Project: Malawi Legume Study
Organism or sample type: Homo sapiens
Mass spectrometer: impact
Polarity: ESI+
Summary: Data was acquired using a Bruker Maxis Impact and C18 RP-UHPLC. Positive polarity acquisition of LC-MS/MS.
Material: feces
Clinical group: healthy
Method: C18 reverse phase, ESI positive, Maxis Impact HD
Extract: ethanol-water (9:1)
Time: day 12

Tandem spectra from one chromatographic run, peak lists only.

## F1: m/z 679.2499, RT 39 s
639.435(5%); 536.889(5%); 534.130(5%); 530.982(5%); 504.553(5%); 502.525(4%); 490.870(4%); 407.065(5%); 400.949(5%); 366.142(25%); 365.135(100%); 364.010(6%); 362.665(5%); 357.008(5%); 350.003(5%); 339.107(5%); 338.111(17%); 337.102(83%); 298.044(4%); 263.055(5%); 209.077(5%); 83.021(5%)

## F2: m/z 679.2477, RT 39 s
549.937(6%); 453.051(5%); 441.919(6%); 426.428(6%); 387.046(6%); 385.745(4%); 367.881(9%); 367.138(5%); 366.142(42%); 365.134(100%); 365.083(19%); 365.010(5%); 349.054(6%); 338.107(16%); 337.103(62%); 329.932(9%); 310.806(6%); 299.061(6%); 264.016(5%); 244.098(5%); 216.093(5%); 197.011(5%)

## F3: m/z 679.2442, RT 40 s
516.146(5%); 457.021(5%); 367.131(4%); 366.144(18%); 365.134(100%); 338.110(18%); 337.102(75%)

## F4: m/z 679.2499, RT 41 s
561.668(5%); 554.386(4%); 545.253(4%); 526.481(5%); 467.908(4%); 466.974(4%); 463.899(5%); 461.409(4%); 460.006(4%); 367.140(10%); 366.818(5%); 366.785(4%); 366.133(20%); 365.133(100%); 363.115(4%); 338.107(24%); 337.100(59%); 335.414(6%); 315.354(6%); 208.100(5%)

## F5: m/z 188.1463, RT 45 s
188.149(19%); 181.950(23%); 181.907(12%); 177.018(7%); 169.131(8%); 169.063(12%); 155.094(17%); 153.953(18%); 146.133(34%); 145.917(8%); 145.133(80%); 143.115(12%); 132.103(11%); 128.105(100%); 114.090(13%); 97.064(19%); 86.099(57%)

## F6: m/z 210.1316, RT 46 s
208.172(27%); 203.944(40%); 183.052(17%); 173.024(43%); 149.059(100%); 111.077(22%)

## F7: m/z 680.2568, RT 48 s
622.034(4%); 540.493(6%); 492.386(4%); 373.224(4%); 367.140(8%); 366.139(21%); 365.304(4%); 365.134(100%); 365.057(4%); 338.106(21%); 337.106(84%); 316.079(5%); 284.106(7%); 253.011(4%); 192.923(5%)

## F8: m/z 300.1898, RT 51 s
295.996(6%); 295.060(32%); 295.015(9%); 290.060(25%); 279.071(9%); 277.016(7%); 272.048(39%); 253.257(7%); 253.097(11%); 222.959(7%); 211.155(9%); 190.069(10%); 187.202(7%); 187.107(100%); 183.150(17%); 183.090(7%); 182.908(6%); 154.008(12%); 137.918(10%); 134.890(11%); 128.080(7%); 84.079(7%)

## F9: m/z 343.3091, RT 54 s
331.211(9%); 309.134(5%); 299.264(8%); 282.975(4%); 272.042(5%); 238.945(5%); 231.097(5%); 225.066(6%); 208.779(5%); 173.131(4%); 172.948(6%); 164.080(11%); 163.075(100%); 123.046(6%); 105.033(26%); 100.077(10%)

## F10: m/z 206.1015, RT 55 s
206.102(9%); 197.012(6%); 195.051(20%); 189.075(41%); 188.070(100%); 187.004(6%); 185.052(10%); 176.975(7%); 171.097(7%); 170.063(5%); 163.940(8%); 159.090(12%); 150.074(6%); 146.058(89%); 144.084(21%); 143.076(7%); 141.096(7%); 132.079(15%); 131.070(5%); 118.062(16%); 115.048(8%); 81.071(6%)

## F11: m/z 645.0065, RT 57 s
642.284(19%); 589.058(25%); 550.993(18%); 534.030(18%); 504.951(23%); 493.028(23%); 466.399(33%); 441.087(17%); 432.408(24%); 427.200(25%); 412.958(17%); 375.014(28%); 358.918(35%); 337.099(45%); 336.006(25%); 315.121(25%); 296.880(24%); 285.068(28%); 245.072(32%); 211.142(20%); 160.075(19%); 149.060(100%)

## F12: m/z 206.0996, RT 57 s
189.072(13%); 188.070(100%); 160.990(5%); 159.089(7%); 146.060(37%); 144.079(6%); 132.082(8%); 118.067(7%); 105.034(5%)

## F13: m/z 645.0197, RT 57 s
645.014(100%); 619.903(24%); 593.927(27%); 582.925(21%); 581.771(19%); 538.895(27%); 502.095(19%); 479.097(25%); 431.039(25%); 426.991(29%); 387.093(20%); 386.903(21%); 385.987(20%); 383.040(21%); 338.104(37%); 337.113(34%); 332.138(19%); 320.084(22%); 267.110(19%); 238.993(21%); 209.129(23%); 149.059(53%)

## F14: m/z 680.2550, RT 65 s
451.148(4%); 366.141(34%); 365.134(100%); 338.107(9%); 337.104(49%)

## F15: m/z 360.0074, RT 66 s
341.121(7%); 337.999(7%); 331.953(5%); 328.920(7%); 312.949(4%); 306.901(5%); 292.976(7%); 247.134(6%); 206.031(5%); 176.150(6%); 165.080(4%); 164.079(10%); 163.075(100%); 149.117(5%); 149.058(10%); 143.107(7%); 127.008(8%); 105.036(16%)

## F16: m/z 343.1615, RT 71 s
329.911(5%); 325.226(8%); 324.952(7%); 319.393(10%); 278.109(6%); 274.946(7%); 229.060(10%); 218.008(7%); 201.010(6%); 164.079(20%); 163.177(4%); 163.074(100%); 149.059(8%); 147.059(7%); 133.043(7%); 127.076(6%); 105.134(8%); 105.034(35%); 93.050(5%)

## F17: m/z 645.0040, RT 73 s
622.033(23%); 609.333(23%); 572.402(25%); 539.054(23%); 524.091(30%); 503.194(25%); 502.555(31%); 468.488(25%); 466.489(24%); 451.113(28%); 428.914(23%); 419.898(30%); 390.348(29%); 374.909(29%); 342.961(32%); 337.110(100%); 309.971(36%); 251.063(24%); 173.126(28%); 168.082(32%); 150.060(52%); 149.042(22%)

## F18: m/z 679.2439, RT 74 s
642.807(4%); 622.070(5%); 540.953(4%); 520.085(4%); 408.137(5%); 367.138(5%); 366.138(25%); 365.133(100%); 338.109(19%); 337.102(33%); 275.097(6%)

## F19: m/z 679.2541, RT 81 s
629.999(5%); 517.216(5%); 366.134(12%); 365.137(100%); 337.104(44%); 321.683(4%)

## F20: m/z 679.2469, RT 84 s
665.245(6%); 622.037(5%); 611.960(4%); 488.445(4%); 367.151(5%); 366.139(21%); 365.135(100%); 338.108(8%); 337.105(66%)

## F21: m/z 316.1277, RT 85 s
150.062(12%); 149.059(100%); 105.033(10%)

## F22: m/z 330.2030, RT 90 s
330.208(13%); 282.033(5%); 258.073(4%); 229.154(11%); 199.105(4%); 149.060(100%); 105.033(7%)

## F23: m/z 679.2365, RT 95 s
593.541(5%); 589.016(4%); 531.583(5%); 516.419(4%); 470.102(5%); 461.058(5%); 367.180(5%); 367.143(6%); 366.139(25%); 366.081(8%); 365.135(100%); 353.007(4%); 338.097(11%); 337.103(69%); 311.169(7%); 161.005(4%)

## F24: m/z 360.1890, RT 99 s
351.856(6%); 347.201(5%); 341.201(9%); 330.073(9%); 327.252(7%); 312.987(8%); 307.150(5%); 306.907(5%); 268.075(6%); 254.910(7%); 245.066(8%); 235.055(6%); 209.089(5%); 189.119(7%); 175.099(5%); 175.005(6%); 164.075(8%); 163.073(100%); 149.063(11%); 145.099(7%); 109.878(9%); 105.035(30%)

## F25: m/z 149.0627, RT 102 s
149.059(100%); 146.034(1%); 139.000(1%); 130.034(1%); 122.019(1%); 119.018(1%); 105.034(19%); 102.057(1%); 97.994(1%); 95.048(1%); 91.056(1%); 78.998(1%)

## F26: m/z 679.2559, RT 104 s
492.962(5%); 382.909(5%); 367.087(4%); 366.135(17%); 365.135(100%); 338.106(10%); 338.069(4%); 337.103(43%); 99.059(4%)

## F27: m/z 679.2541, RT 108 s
376.997(5%); 366.140(28%); 365.136(100%); 338.109(14%); 337.105(53%); 337.052(4%)

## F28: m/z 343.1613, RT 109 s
164.080(11%); 163.074(100%); 105.033(20%); 105.011(5%); 97.041(4%)

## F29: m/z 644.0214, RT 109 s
641.011(97%); 639.890(40%); 622.032(49%); 602.016(100%); 582.034(29%); 500.865(36%); 475.112(29%); 453.689(32%); 431.405(38%); 334.086(32%); 320.039(28%); 290.892(29%); 284.100(36%); 281.037(29%); 209.029(31%); 190.945(28%); 187.106(35%); 178.996(32%); 163.058(31%); 160.030(32%); 150.059(36%); 149.054(59%)

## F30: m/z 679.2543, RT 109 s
366.142(20%); 365.136(100%); 338.114(5%); 337.108(27%)

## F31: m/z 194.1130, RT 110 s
191.045(26%); 188.969(17%); 176.077(14%); 167.090(36%); 161.075(27%); 160.063(31%); 154.907(25%); 145.029(26%); 135.044(100%); 118.925(28%)

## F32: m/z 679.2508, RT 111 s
413.435(5%); 367.147(4%); 366.140(20%); 365.135(100%); 338.107(11%); 337.103(38%)

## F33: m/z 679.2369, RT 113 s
604.836(4%); 434.906(5%); 366.148(16%); 366.106(7%); 365.136(100%); 338.106(17%); 337.106(65%)

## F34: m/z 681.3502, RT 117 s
681.346(8%); 670.299(5%); 529.658(4%); 479.249(5%); 367.138(8%); 366.137(20%); 365.136(100%); 338.106(10%); 337.106(39%)

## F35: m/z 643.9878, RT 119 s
641.483(39%); 637.982(54%); 602.019(100%); 544.796(28%); 527.278(29%); 519.084(34%); 507.899(34%); 470.694(29%); 459.989(29%); 418.052(32%); 366.392(50%); 337.111(30%); 320.767(33%); 284.089(44%); 279.090(28%); 247.844(33%); 247.133(35%); 228.978(28%); 219.012(32%); 149.059(76%); 125.034(37%); 115.022(28%)

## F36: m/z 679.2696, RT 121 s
366.141(19%); 365.135(100%); 338.110(10%); 337.105(58%)

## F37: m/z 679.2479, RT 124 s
483.084(5%); 437.893(4%); 423.891(5%); 367.205(5%); 366.138(29%); 365.136(100%); 338.105(12%); 337.104(41%)

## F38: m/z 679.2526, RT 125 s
366.139(25%); 365.136(100%); 365.099(11%); 338.105(7%); 337.102(61%); 266.102(4%)

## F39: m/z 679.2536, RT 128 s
633.255(5%); 622.032(5%); 366.137(22%); 366.046(5%); 365.134(100%); 339.117(4%); 338.107(13%); 337.106(42%); 337.019(4%)

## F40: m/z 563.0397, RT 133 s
514.906(7%); 508.750(6%); 501.036(6%); 462.994(8%); 399.052(6%); 363.007(10%); 356.238(7%); 351.076(5%); 343.116(7%); 337.115(20%); 295.022(11%); 294.013(8%); 293.015(100%); 292.165(7%); 287.081(7%); 278.116(6%); 238.123(7%); 231.064(7%); 199.067(6%); 187.111(9%); 158.098(6%); 156.006(5%)

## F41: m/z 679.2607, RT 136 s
620.061(4%); 548.006(4%); 536.460(5%); 486.991(4%); 433.182(5%); 427.654(5%); 422.209(5%); 366.137(29%); 365.135(100%); 339.112(5%); 338.115(21%); 337.106(86%); 337.070(6%); 195.877(4%)

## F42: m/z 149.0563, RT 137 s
149.059(100%); 133.077(1%); 130.084(2%); 126.031(3%); 106.026(2%); 105.033(11%); 101.015(2%); 99.003(1%); 95.049(2%); 88.958(2%); 84.959(1%)

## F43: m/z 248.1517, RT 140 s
248.151(100%); 240.138(10%); 230.202(8%); 229.203(44%); 228.164(6%); 226.098(14%); 225.091(96%); 215.022(6%); 210.071(7%); 203.221(5%); 197.009(6%); 182.072(7%); 166.067(5%); 155.118(31%); 147.046(5%); 131.047(7%); 120.057(8%); 119.050(24%); 113.057(5%); 112.114(6%); 105.033(7%); 84.083(10%)

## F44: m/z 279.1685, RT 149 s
277.114(15%); 273.131(7%); 271.025(10%); 266.170(11%); 262.148(17%); 233.162(7%); 228.741(14%); 228.062(8%); 222.010(9%); 205.031(9%); 201.037(6%); 187.077(6%); 187.060(7%); 180.085(8%); 165.093(6%); 163.028(10%); 128.978(6%); 120.080(100%); 120.062(13%); 105.036(7%); 86.098(9%); 83.015(6%)

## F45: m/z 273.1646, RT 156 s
273.167(100%); 271.143(5%); 256.228(7%); 253.110(7%); 250.921(7%); 250.077(6%); 248.909(8%); 248.126(5%); 232.006(6%); 231.050(8%); 226.005(6%); 217.128(7%); 181.123(9%); 145.025(6%); 129.106(5%); 124.089(7%); 121.989(6%); 97.983(7%)

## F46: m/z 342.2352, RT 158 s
342.235(47%); 340.117(11%); 321.201(8%); 295.996(9%); 290.925(7%); 272.958(10%); 267.065(10%); 260.928(8%); 229.154(89%); 219.021(7%); 211.142(21%); 198.942(8%); 185.157(8%); 183.146(13%); 169.078(7%); 164.080(9%); 163.074(100%); 163.034(10%); 128.982(7%); 114.089(9%); 105.033(11%); 86.097(15%)

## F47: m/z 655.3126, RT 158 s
339.109(16%); 338.107(73%); 338.052(4%); 337.813(4%); 337.104(100%); 313.120(4%); 191.102(5%)

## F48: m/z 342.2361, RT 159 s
342.240(13%); 340.281(5%); 329.145(6%); 323.231(5%); 313.056(8%); 293.010(7%); 290.150(5%); 229.157(40%); 227.048(4%); 219.046(5%); 203.101(5%); 197.112(5%); 191.022(4%); 190.029(8%); 182.023(6%); 164.080(15%); 163.076(100%); 136.083(6%); 133.083(5%); 105.031(17%); 98.070(5%); 87.099(7%)

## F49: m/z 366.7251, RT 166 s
365.138(100%); 324.139(5%); 323.980(4%); 219.028(5%); 201.121(5%); 180.111(5%); 173.131(15%); 128.108(5%); 86.096(5%)

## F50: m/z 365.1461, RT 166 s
363.357(21%); 362.254(20%); 358.836(21%); 345.254(19%); 342.136(25%); 334.098(28%); 316.228(18%); 310.035(22%); 303.152(21%); 285.115(33%); 284.081(22%); 269.020(25%); 254.159(19%); 240.919(20%); 236.060(30%); 207.109(19%); 201.124(38%); 173.127(100%); 168.134(22%); 162.055(20%); 105.032(36%); 86.100(17%)

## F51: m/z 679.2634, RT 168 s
531.037(5%); 445.535(4%); 367.214(5%); 366.138(20%); 365.134(100%); 365.022(4%); 338.100(8%); 337.105(43%)

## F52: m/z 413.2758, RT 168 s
413.270(7%); 411.714(6%); 411.187(7%); 393.483(5%); 381.471(6%); 356.182(6%); 330.946(5%); 325.119(8%); 311.148(7%); 295.935(7%); 287.082(6%); 247.929(5%); 246.072(6%); 245.185(7%); 230.156(24%); 229.153(100%); 219.035(5%); 203.137(5%); 183.146(11%); 181.062(7%); 149.058(5%); 120.080(8%)

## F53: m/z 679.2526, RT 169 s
523.017(4%); 519.894(4%); 514.035(4%); 367.142(4%); 366.138(26%); 366.096(6%); 365.134(100%); 365.081(8%); 339.105(5%); 338.105(11%); 337.105(81%); 171.123(4%); 110.987(4%)

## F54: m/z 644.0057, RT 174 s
644.007(100%); 642.005(7%); 641.093(7%); 641.010(10%); 627.317(6%); 609.346(6%); 606.196(6%); 581.092(7%); 542.061(7%); 530.141(8%); 529.912(6%); 514.310(10%); 499.555(7%); 459.124(6%); 394.087(6%); 337.100(21%); 335.231(6%); 315.118(6%); 242.148(8%); 242.081(7%); 169.122(6%); 159.111(6%)

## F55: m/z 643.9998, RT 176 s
642.317(41%); 603.033(33%); 563.609(31%); 540.019(36%); 531.058(30%); 477.999(47%); 455.245(31%); 435.961(30%); 416.007(43%); 412.711(49%); 382.930(31%); 381.088(31%); 347.831(44%); 337.106(89%); 337.054(36%); 312.160(30%); 297.140(33%); 274.861(35%); 183.027(33%); 165.064(28%); 161.020(36%); 149.057(100%)

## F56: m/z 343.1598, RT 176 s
341.255(4%); 333.055(6%); 292.069(9%); 291.976(6%); 285.094(5%); 282.916(7%); 281.999(5%); 230.047(4%); 211.032(5%); 197.013(5%); 195.098(5%); 183.099(9%); 169.136(5%); 168.800(9%); 164.078(24%); 163.075(100%); 153.063(4%); 133.085(4%); 125.061(4%); 112.111(5%); 105.034(17%); 84.962(6%)

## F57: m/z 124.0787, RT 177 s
107.064(100%); 80.048(53%)

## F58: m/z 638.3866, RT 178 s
638.377(90%); 636.310(10%); 547.456(11%); 528.878(15%); 525.911(11%); 461.207(11%); 428.209(14%); 426.273(10%); 425.273(68%); 424.257(42%); 403.189(10%); 328.216(20%); 311.176(25%); 237.055(11%); 216.148(13%); 215.141(100%); 215.108(14%); 214.151(13%); 213.128(12%); 211.144(16%); 186.122(33%); 183.143(14%)

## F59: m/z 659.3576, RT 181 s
659.352(100%); 650.854(13%); 618.282(10%); 594.332(11%); 572.819(8%); 539.942(8%); 477.493(8%); 418.020(8%); 403.230(10%); 338.112(10%); 333.147(13%); 307.162(8%); 268.120(8%); 229.178(9%); 229.151(16%); 228.105(12%); 226.111(9%); 206.087(8%); 182.100(11%); 179.014(10%); 175.077(12%); 159.077(8%)

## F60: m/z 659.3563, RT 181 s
659.358(100%); 656.854(8%); 647.917(8%); 536.905(9%); 493.949(7%); 493.280(11%); 421.205(7%); 420.074(7%); 395.885(7%); 335.148(8%); 333.140(19%); 315.161(8%); 297.112(7%); 268.128(12%); 246.108(17%); 230.161(11%); 229.156(49%); 226.156(20%); 205.156(7%); 175.072(13%); 150.069(7%); 140.079(7%)

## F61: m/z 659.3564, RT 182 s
659.356(100%); 647.468(8%); 593.809(12%); 592.343(8%); 513.307(8%); 493.791(8%); 486.096(9%); 466.568(8%); 414.263(13%); 337.113(9%); 334.064(7%); 333.141(17%); 325.218(8%); 292.136(12%); 246.113(12%); 230.161(13%); 229.150(27%); 228.101(18%); 226.153(11%); 169.013(9%); 157.062(15%); 147.077(7%)

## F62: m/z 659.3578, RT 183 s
659.358(100%); 641.016(4%); 593.820(6%); 371.098(4%); 344.148(4%); 333.142(9%); 325.233(6%); 311.052(4%); 297.220(4%); 268.135(10%); 256.133(5%); 246.107(6%); 230.158(6%); 229.155(25%); 227.158(7%); 226.156(5%); 185.091(6%); 183.076(5%); 181.094(5%); 159.076(4%); 157.061(19%); 120.080(5%)

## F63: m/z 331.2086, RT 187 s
331.208(62%); 329.193(8%); 150.063(13%); 149.059(100%)
